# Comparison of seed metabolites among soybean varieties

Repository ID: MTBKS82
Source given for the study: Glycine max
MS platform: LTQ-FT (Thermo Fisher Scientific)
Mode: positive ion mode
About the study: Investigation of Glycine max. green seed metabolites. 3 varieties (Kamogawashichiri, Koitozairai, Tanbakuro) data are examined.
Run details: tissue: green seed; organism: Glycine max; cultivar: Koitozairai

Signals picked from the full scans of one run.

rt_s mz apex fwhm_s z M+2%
2426 304.641 1.4e3 16 - -
2429 379.039 3.7e3 140 - -
2429 708.469 2.7e3 124 - -
2429 709.499 1.4e3 42 - -
2431 703.510 2.0e3 74 - -
2431 810.829 1.3e3 21 - -
2431 376.051 1.2e3 35 - -
2431 711.461 1.1e3 55 - -
2431 117.589 8.5e2 11 - -
2434 1118.642 2.4e3 137 - -
2434 781.555 1.2e3 23 - -
2434 573.271 9.2e2 11 - -
2434 685.499 9.1e2 29 - -
2437 573.318 2.0e3 18 - -
2437 555.303 1.5e3 13 - -
2437 573.328 1.4e3 13 - -
2437 189.015 1.2e3 23 - -
2437 551.340 9.2e2 26 - -
2439 590.330 4.4e3 18 - -
2439 433.235 2.6e3 18 - -
2439 1133.709 1.2e3 25 - -
2439 1119.555 1.1e3 34 - -
2442 609.267 1.8e3 44 - -
2442 573.282 1.7e3 22 - -
2442 555.273 1.3e3 18 - -
2442 1119.860 9.2e2 34 - -
2444 378.040 3.2e3 12 - -
2444 1132.791 1.4e3 39 - -
2446 378.045 1.5e3 9 - -
2449 260.165 5.4e3 9 - -
2449 534.375 2.1e3 11 - -
2449 378.016 2.0e3 22 - -
2449 685.449 1.1e3 45 - -
2449 1102.834 1.0e3 27 - -
2449 1123.770 9.7e2 51 - -
2451 517.348 2.0e3 15 - -
2451 355.284 1.4e3 11 - -
2451 520.443 8.5e2 16 - -
2453 1226.797 3.4e3 23 - -
2453 1204.811 1.9e3 25 - -
2453 860.538 1.6e3 50 - -
2455 260.175 3.9e3 18 - -
2455 520.273 3.3e3 18 - -
2455 520.264 2.9e3 20 1 -
2455 173.443 2.7e3 16 - -
2455 1218.828 2.6e3 20 1 -
2455 1205.820 2.4e3 16 - -
2455 1229.816 2.1e3 25 - -
2455 454.307 2.1e3 16 - -
2455 173.442 1.8e3 12 - -
2455 266.232 1.4e3 43 - -
2455 173.446 1.3e3 14 - -
2455 520.243 1.3e3 25 - -
2455 260.149 9.7e2 20 - -
2457 260.161 4.2e3 16 2 -
2457 973.626 3.9e3 12 1 -
2457 260.177 3.4e3 23 - -
2457 260.157 3.4e3 18 2 -
2457 454.279 2.9e3 14 - -
2457 1230.827 2.8e3 27 - -
2457 260.154 2.0e3 16 - -
2457 173.439 2.0e3 16 - -
2457 173.441 1.6e3 16 - -
2457 1040.703 1.6e3 16 - -
2457 304.640 1.3e3 52 - -
2457 1140.745 1.3e3 74 - -
2457 1124.764 1.1e3 21 - -
2459 260.667 4.0e3 18 - -
2459 521.305 3.2e3 14 - -
2459 1039.604 3.1e3 14 1 -
2459 173.444 2.8e3 14 - -
2459 260.179 2.6e3 16 - -
2459 173.447 2.2e3 14 - -
2459 454.301 2.1e3 16 - -
2459 1039.530 1.9e3 10 - -
2459 173.440 1.6e3 14 - -
2459 717.526 1.4e3 37 - -
2459 1147.756 1.4e3 21 - -
2461 260.159 4.1e3 18 - -
2461 1128.613 3.4e3 16 1 -
2461 1139.700 2.2e3 47 - -
2463 1228.813 3.8e3 25 - -
2463 260.181 1.8e3 20 - -
2463 650.438 1.7e3 30 - -
2463 1101.578 1.7e3 229 - -
2463 521.388 1.3e3 18 - -
2463 740.513 1.1e3 12 - -
2463 710.447 9.6e2 17 - -
2465 260.671 4.0e3 23 - -
2465 236.184 2.9e3 33 - -
2465 376.018 2.2e3 14 - -
2465 1146.755 2.0e3 26 - -
2465 376.049 1.3e3 31 - -
2465 738.545 1.1e3 15 - -
2467 1121.733 1.9e3 32 - -
2467 1102.647 1.3e3 32 - -
2469 688.498 1.2e3 9 - -
2469 1102.536 1.1e3 65 - -
2469 609.242 1.0e3 115 - -
2471 709.500 1.2e3 17 - -
2471 738.529 1.2e3 38 - -
2473 378.015 2.2e3 22 - -
2473 685.449 1.1e3 54 - -
2476 480.308 3.3e3 12 - -
2476 609.267 2.0e3 76 - -
2476 650.439 1.8e3 29 - -
2478 707.465 4.2e3 295 - -
2478 1118.825 1.5e3 18 - -
2478 810.894 1.2e3 118 - -
2478 714.472 1.1e3 25 - -
2478 685.499 9.9e2 31 - -
2481 1102.613 1.2e3 34 - -
2481 1124.597 9.7e2 49 - -
2481 687.465 9.6e2 40 - -
2483 1118.776 2.8e3 23 - -
2483 1104.706 1.7e3 21 - -
2483 810.351 1.5e3 21 - -
2483 1132.649 1.0e3 39 - -
2486 1118.855 1.1e3 76 - -
2486 1101.829 1.1e3 22 - -
2486 1124.514 1.1e3 47 - -
2486 1124.782 9.8e2 15 - -
2486 780.473 8.1e2 21 - -
2489 726.508 3.7e3 84 1 -
2489 235.176 2.4e3 35 - -
2489 378.016 2.3e3 18 - -
2489 713.512 1.6e3 18 - -
2489 1133.706 1.4e3 35 - -
2489 378.046 1.1e3 58 - -
2489 1118.599 1.1e3 61 - -
2489 709.515 9.6e2 21 - -
2491 534.364 4.9e3 13 - -
2491 517.338 3.9e3 16 - -
2491 1101.643 1.4e3 16 - -
2491 876.561 9.5e2 27 - -
2494 742.540 1.5e3 73 - -
2494 601.425 1.4e3 29 - -
2494 1123.770 1.3e3 61 - -
2494 709.501 1.2e3 22 - -
2494 433.235 1.2e3 19 - -
2494 559.343 8.7e2 34 - -
2494 755.566 8.6e2 27 - -
2496 236.184 2.7e3 24 - -
2496 782.567 1.1e3 19 - -
2499 551.352 2.4e3 71 - -
2499 1123.554 1.2e3 62 - -
2499 610.260 1.2e3 54 - -
2499 780.568 1.1e3 24 - -
2499 1132.834 8.2e2 24 - -
2499 380.026 7.5e2 22 - -
2502 599.410 5.6e3 27 - -
2502 810.327 1.0e3 55 - -
2502 599.424 7.9e2 19 - -
2502 707.398 7.8e2 37 - -
2505 859.534 3.9e3 87 - -
2505 1123.708 2.8e3 71 1 -
2505 724.492 2.1e3 67 - -
2505 1123.736 1.6e3 118 1 -
2507 687.496 3.9e3 379 - -
2507 695.464 1.4e3 42 - -
2507 978.479 1.4e3 34 - -
2507 1123.817 1.1e3 32 - -
2510 702.507 3.8e3 133 - -
2510 378.039 3.6e3 23 - -
2510 249.206 1.2e3 75 - -
2513 711.496 6.5e3 631 - -
2513 609.230 1.3e3 61 - -
2513 573.487 1.1e3 30 - -
2513 188.018 9.5e2 29 - -
2513 710.449 9.4e2 49 - -
2515 625.276 5.9e3 927 - -
2515 236.184 3.3e3 50 - -
2515 378.016 2.2e3 55 - -
2515 309.998 1.4e3 29 - -
2515 304.641 1.3e3 84 - -
2515 711.463 9.9e2 39 - -
2515 1119.863 9.3e2 36 - -
2515 1124.785 8.6e2 18 - -
2518 304.634 1.4e3 219 - -
2518 709.465 1.2e3 26 - -
2518 378.050 9.9e2 76 - -
2518 625.290 9.9e2 18 - -
2523 860.538 2.1e3 50 - -
2523 376.019 2.0e3 15 - -
2523 1124.578 7.7e2 15 - -
2525 541.281 2.6e3 20 - -
2525 712.500 2.5e3 149 - -
2525 1132.791 1.2e3 59 - -
2525 811.328 8.6e2 17 - -
2525 377.035 7.4e2 9 - -
2528 235.177 2.8e3 41 - -
2528 688.499 1.8e3 99 - -
2528 686.520 1.6e3 47 - -
2528 711.516 1.1e3 17 - -
2528 685.499 1.0e3 37 - -
2528 707.431 8.3e2 15 - -
2532 1228.813 1.9e3 24 - -
2532 1120.754 1.9e3 15 - -
2532 1230.827 1.6e3 22 - -
2532 520.386 1.4e3 21 - -
2532 249.206 1.2e3 29 - -
2532 260.173 1.2e3 19 - -
2532 260.157 8.6e2 17 - -
2535 521.363 5.5e3 24 - -
2535 260.166 4.7e3 21 2 -
2535 260.168 3.7e3 21 2 -
2535 260.669 2.7e3 17 - -
2535 260.171 2.4e3 17 - -
2535 521.371 1.9e3 24 - -
2535 1140.704 1.9e3 52 - -
2535 1142.659 1.5e3 26 - -
2535 1120.693 1.5e3 17 - -
2535 260.159 1.2e3 17 - -
2535 260.175 1.0e3 17 - -
2535 260.178 9.5e2 17 - -
2535 610.299 8.6e2 19 - -
2538 1039.673 3.0e3 17 - -
2538 260.161 1.3e3 17 - -
2538 260.160 1.2e3 14 - -
2538 522.354 1.2e3 24 - -
2538 520.282 1.1e3 24 - -
2538 521.381 1.1e3 14 - -
2538 687.518 1.0e3 39 - -
2538 376.053 9.6e2 78 - -
2540 520.368 3.1e3 29 - -
2540 1226.798 2.0e3 21 - -
2540 1204.812 1.4e3 14 - -
2540 1140.570 1.3e3 125 - -
2542 377.041 2.4e3 111 - -
2542 520.379 1.9e3 24 - -
2542 236.179 7.7e2 67 - -
2545 609.268 1.9e3 47 - -
2545 1132.790 1.1e3 12 - -
2547 1101.639 1.8e3 19 - -
2547 737.518 1.3e3 22 - -
2547 610.234 8.8e2 19 - -
2547 685.449 8.5e2 22 - -
2549 382.029 9.4e2 15 - -
2552 188.017 1.1e3 57 - -
2552 1102.538 9.8e2 22 - -
2552 378.010 9.0e2 27 - -
2552 1118.599 7.7e2 22 - -
2554 1140.616 1.6e3 88 - -
2554 1132.656 1.2e3 52 - -
2554 611.288 1.0e3 38 - -
2554 1103.760 9.2e2 17 - -
2554 780.604 7.2e2 23 - -
2556 686.484 3.9e3 167 - -
2556 378.016 2.5e3 15 - -
2556 1118.644 2.2e3 42 - -
2556 308.001 1.7e3 55 - -
2556 1124.741 1.2e3 25 - -
2556 687.462 1.1e3 38 - -
2556 381.040 9.8e2 18 - -
2559 609.268 1.4e3 18 - -
2559 1124.599 1.0e3 24 - -
2562 704.523 1.1e3 21 - -
2562 1101.827 9.2e2 35 - -
2562 811.447 8.4e2 26 - -
2562 540.927 7.6e2 18 - -
2564 378.039 3.3e3 57 - -
2564 266.232 1.4e3 31 - -
2567 737.473 1.2e3 23 - -
2567 610.262 1.2e3 65 - -
2567 581.309 1.2e3 11 - -
2567 609.230 1.1e3 38 - -
2567 368.237 9.5e2 33 - -
2567 1132.616 7.5e2 28 - -
2570 378.016 2.7e3 30 - -
2570 709.464 7.9e2 31 - -
2572 541.281 2.4e3 53 - -
2572 736.548 1.8e3 26 - -
2572 810.327 1.2e3 21 - -
2572 599.409 1.1e3 13 - -
2575 509.288 4.7e3 26 1 -
2575 391.286 2.1e3 28 - -
2575 1132.707 2.0e3 38 - -
2575 378.044 1.4e3 15 - -
2575 711.517 1.0e3 48 - -
2575 738.513 9.7e2 21 - -
2575 700.501 9.7e2 41 - -
2575 1124.627 8.4e2 16 - -
2575 711.462 8.1e2 57 - -
2577 376.019 2.2e3 48 - -
2577 724.492 1.6e3 64 - -
2577 304.641 1.4e3 53 - -
2577 1119.604 1.3e3 31 - -
2577 709.515 1.2e3 15 - -
2577 1140.746 1.2e3 52 - -
2577 1102.534 1.1e3 23 - -
2580 1101.644 1.5e3 18 - -
2580 736.426 1.1e3 23 - -
2582 380.027 1.2e3 65 - -
2582 382.029 1.2e3 15 - -
2582 609.322 7.5e2 31 - -
2585 1120.696 1.4e3 18 - -
2585 607.265 8.3e2 15 - -
2585 709.434 7.8e2 23 - -
2587 1119.557 1.4e3 31 - -
2590 377.041 2.3e3 12 - -
2590 368.241 1.6e3 57 - -
2590 1102.580 1.5e3 116 - -
2590 198.185 8.7e2 20 - -
2590 378.059 7.9e2 15 - -
2592 955.640 2.1e3 50 - -
2592 306.742 2.0e3 64 - -
2592 737.460 1.7e3 102 - -
2592 368.256 8.5e2 25 - -
2595 1139.700 1.9e3 92 - -
2597 736.438 1.7e3 60 - -
2597 736.417 1.6e3 73 - -
2597 780.494 1.4e3 50 - -
2597 1133.838 1.1e3 27 - -
2599 810.828 1.1e3 35 - -
2599 306.727 9.9e2 9 - -
2602 1132.705 2.1e3 21 - -
2602 1118.552 1.6e3 57 - -
2602 1139.562 1.6e3 16 - -
2602 1102.839 1.3e3 28 - -
2602 1124.558 1.0e3 72 - -
2602 613.410 9.6e2 14 - -
2602 776.459 7.3e2 26 - -
2604 786.602 5.4e3 163 - -
2604 736.530 4.5e3 98 - -
2604 236.184 2.5e3 21 - -
2604 776.563 2.1e3 52 - -
2604 780.514 1.5e3 45 - -
2604 938.536 1.3e3 50 - -
2604 1133.794 1.2e3 36 - -
2606 613.508 6.0e3 62 1 -
2606 377.041 3.7e3 40 - -
2606 614.461 3.0e3 59 - -
2606 1146.756 2.3e3 87 1 -
2606 937.630 1.3e3 67 - -
2606 937.502 1.3e3 52 - -
2606 776.521 1.3e3 12 - -
2606 1124.595 1.3e3 21 - -
2606 1118.601 1.2e3 34 - -
2609 685.481 5.8e3 484 - -
2609 1118.814 3.2e3 84 - -
2609 775.579 3.0e3 59 1 -
2609 541.283 2.5e3 23 - -
2609 595.472 1.9e3 14 - -
2609 937.652 1.5e3 43 - -
2609 368.242 1.5e3 55 - -
2609 1124.714 1.5e3 28 - -
2609 740.524 1.4e3 41 - -
2609 1133.660 1.2e3 55 - -
2609 613.533 7.7e2 26 - -
2611 1120.729 6.5e3 92 1 -
2611 956.623 3.4e3 59 - -
2611 378.016 2.8e3 40 - -
2611 954.526 2.3e3 67 - -
2611 306.739 2.1e3 57 2 -
2611 1101.533 1.9e3 74 - -
2611 306.743 1.9e3 14 - -
2611 848.564 1.5e3 23 - -
2613 1118.691 6.5e3 711 - -
2613 378.038 3.9e3 21 - -
2613 738.498 3.7e3 19 - -
2613 675.443 3.0e3 35 - -
2613 954.557 2.8e3 69 1 -
2613 613.445 2.7e3 69 - -
2613 757.526 2.5e3 33 - -
2613 613.521 2.3e3 57 - -
2613 737.517 1.9e3 79 - -
2613 609.268 1.9e3 61 - -
2613 376.047 1.7e3 40 - -
2613 304.641 1.5e3 50 - -
2613 1123.553 1.5e3 28 - -
2613 380.027 1.1e3 41 - -
2616 613.471 4.6e3 62 - -
2616 654.510 4.1e3 62 1 -
2616 787.605 3.1e3 40 - -
2616 780.568 2.8e3 33 - -
2616 1118.642 2.8e3 68 - -
2616 1101.615 2.4e3 131 - -
2616 954.657 2.0e3 57 - -
2616 1123.625 1.5e3 57 - -
2616 609.243 1.3e3 21 - -
2618 775.560 3.6e3 59 1 -
2618 775.496 3.2e3 62 1 -
2618 1101.785 2.1e3 80 1 -
2618 1132.789 1.8e3 77 - -
2618 609.230 1.8e3 31 - -
2618 1120.694 1.7e3 53 - -
2618 1102.536 1.5e3 58 - -
2618 737.534 1.5e3 119 - -
2618 387.764 1.3e3 52 - -
2618 937.553 1.3e3 35 - -
2618 937.621 1.3e3 30 - -
2618 707.432 1.3e3 69 - -
2618 387.759 1.2e3 47 - -
2618 377.045 1.2e3 30 - -
2618 117.589 7.4e2 31 - -
2620 756.555 2.6e3 108 - -
2620 939.596 2.5e3 28 - -
2620 1101.645 2.1e3 36 1 -
2620 954.591 1.9e3 19 1 -
2620 614.448 1.3e3 42 - -
